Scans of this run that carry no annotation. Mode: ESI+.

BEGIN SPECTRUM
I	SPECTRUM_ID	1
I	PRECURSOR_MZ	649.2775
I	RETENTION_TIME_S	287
Peak m/z;relative abundance (%)
91.0521;5
95.0854;5
111.0418;47
127.0740;7
149.0586;11
155.0695;100
156.0701;16
164.1122;5
169.8980;5
173.0789;24
174.0821;8
217.1024;10
337.1030;44
338.1071;14
390.1861;5
433.2069;5
605.2740;8
607.2878;7
END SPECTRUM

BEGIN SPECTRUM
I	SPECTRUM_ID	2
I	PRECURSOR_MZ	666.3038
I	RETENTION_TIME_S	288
Peak m/z;relative abundance (%)
101.0561;8
111.0416;38
112.0447;7
113.0579;12
127.0727;16
143.0867;8
153.0944;7
155.0680;94
156.0719;10
169.1007;9
173.0787;12
217.1051;17
237.1135;7
365.1371;12
407.1994;7
649.3020;100
650.3070;47
651.3161;18
END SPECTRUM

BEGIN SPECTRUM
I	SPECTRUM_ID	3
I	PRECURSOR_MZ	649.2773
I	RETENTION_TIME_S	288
Peak m/z;relative abundance (%)
111.0430;9
149.0579;11
155.0700;34
156.0705;7
199.1755;7
217.1011;7
232.1314;7
245.1369;7
291.1413;7
315.1204;13
316.1421;7
335.2155;8
337.1023;100
338.1038;8
339.1025;8
363.9643;7
365.1298;11
366.1399;16
END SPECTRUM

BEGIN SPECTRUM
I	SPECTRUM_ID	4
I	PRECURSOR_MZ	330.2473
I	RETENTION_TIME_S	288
Peak m/z;relative abundance (%)
104.0699;16
105.0320;33
106.0339;7
122.0821;15
130.0651;6
149.0576;100
150.0603;15
177.0171;5
184.9875;5
192.1828;6
210.1174;6
241.0854;5
265.1527;5
276.1056;5
277.2216;7
310.2382;5
312.2543;11
313.2408;7
END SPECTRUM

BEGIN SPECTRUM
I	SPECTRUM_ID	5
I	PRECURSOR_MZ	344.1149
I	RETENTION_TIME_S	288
Peak m/z;relative abundance (%)
105.0320;39
106.0339;4
127.0759;4
155.0722;7
163.0735;100
164.0772;21
170.1519;4
210.0468;4
235.2100;4
240.2315;5
259.8636;4
265.2143;4
273.0622;4
289.0790;5
324.2819;4
327.2111;5
337.6640;5
342.2903;7
END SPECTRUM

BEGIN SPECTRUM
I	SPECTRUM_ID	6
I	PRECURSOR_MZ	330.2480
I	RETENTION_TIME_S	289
Peak m/z;relative abundance (%)
104.0693;22
105.0316;31
121.1012;5
149.0581;100
150.0612;15
165.1299;4
173.1135;5
194.1543;5
199.0438;4
210.1909;4
217.1949;5
230.2462;5
240.2589;5
275.2016;11
277.2250;5
279.2224;9
293.2032;5
313.2591;4
END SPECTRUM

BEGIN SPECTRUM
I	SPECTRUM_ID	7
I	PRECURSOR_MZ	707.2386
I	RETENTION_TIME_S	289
Peak m/z;relative abundance (%)
91.0502;9
199.0690;5
207.0837;5
220.1260;5
244.1077;5
245.0374;5
258.1455;5
265.1237;5
309.2376;5
365.1336;100
366.1378;34
367.1400;7
397.2315;5
397.9134;5
447.2952;6
469.3260;5
693.3313;7
705.3948;6
END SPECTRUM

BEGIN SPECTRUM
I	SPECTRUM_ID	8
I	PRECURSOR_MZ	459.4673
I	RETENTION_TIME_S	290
Peak m/z;relative abundance (%)
105.0360;9
123.0783;5
129.0243;5
212.2354;5
227.1274;5
230.2458;100
230.2844;5
231.2492;18
243.1178;5
261.1099;6
307.2584;5
309.1642;5
320.1316;5
334.1442;5
371.1953;5
394.2573;5
421.2521;5
439.2604;5
END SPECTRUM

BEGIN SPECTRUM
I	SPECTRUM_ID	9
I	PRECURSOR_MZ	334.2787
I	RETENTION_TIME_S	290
Peak m/z;relative abundance (%)
105.0312;57
129.0559;5
134.1071;5
136.1177;5
149.0584;100
150.0606;19
161.1281;5
163.1457;5
185.0930;5
195.0696;6
196.9944;5
203.0552;6
230.1034;5
279.0969;5
298.2714;11
300.2315;5
316.2816;25
317.2838;9
END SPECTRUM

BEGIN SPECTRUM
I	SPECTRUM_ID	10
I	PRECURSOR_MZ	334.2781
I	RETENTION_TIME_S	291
Peak m/z;relative abundance (%)
105.0320;48
111.0769;7
149.0586;100
150.0635;17
151.0732;10
183.1399;6
211.1056;6
212.1555;7
245.0747;7
249.0874;7
250.2497;8
284.0912;6
298.2780;9
314.3137;7
315.1708;8
316.1175;6
316.2812;13
332.3126;48
END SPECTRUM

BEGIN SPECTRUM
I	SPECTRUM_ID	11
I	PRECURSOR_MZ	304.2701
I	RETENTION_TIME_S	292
Peak m/z;relative abundance (%)
95.0835;6
104.0724;5
113.0590;14
113.0948;5
125.0936;7
127.0850;5
197.1912;10
238.2476;7
241.2645;6
250.2486;15
251.2302;9
256.2597;19
257.2650;7
268.2620;85
269.2671;20
270.2691;6
286.2735;100
287.2731;20
END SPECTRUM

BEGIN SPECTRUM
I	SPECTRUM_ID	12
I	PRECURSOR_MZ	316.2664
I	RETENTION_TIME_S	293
Peak m/z;relative abundance (%)
76.9640;8
105.0304;28
106.0368;12
111.0805;7
119.0837;7
125.0647;7
136.0342;7
149.0592;100
150.0626;11
172.0374;7
177.0915;8
177.1680;7
251.1973;12
266.2190;9
279.1879;11
280.2589;22
297.1512;7
298.2714;24
END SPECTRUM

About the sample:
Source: Homo sapiens
Instrument: maXis
Sample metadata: material: skin swab
Title: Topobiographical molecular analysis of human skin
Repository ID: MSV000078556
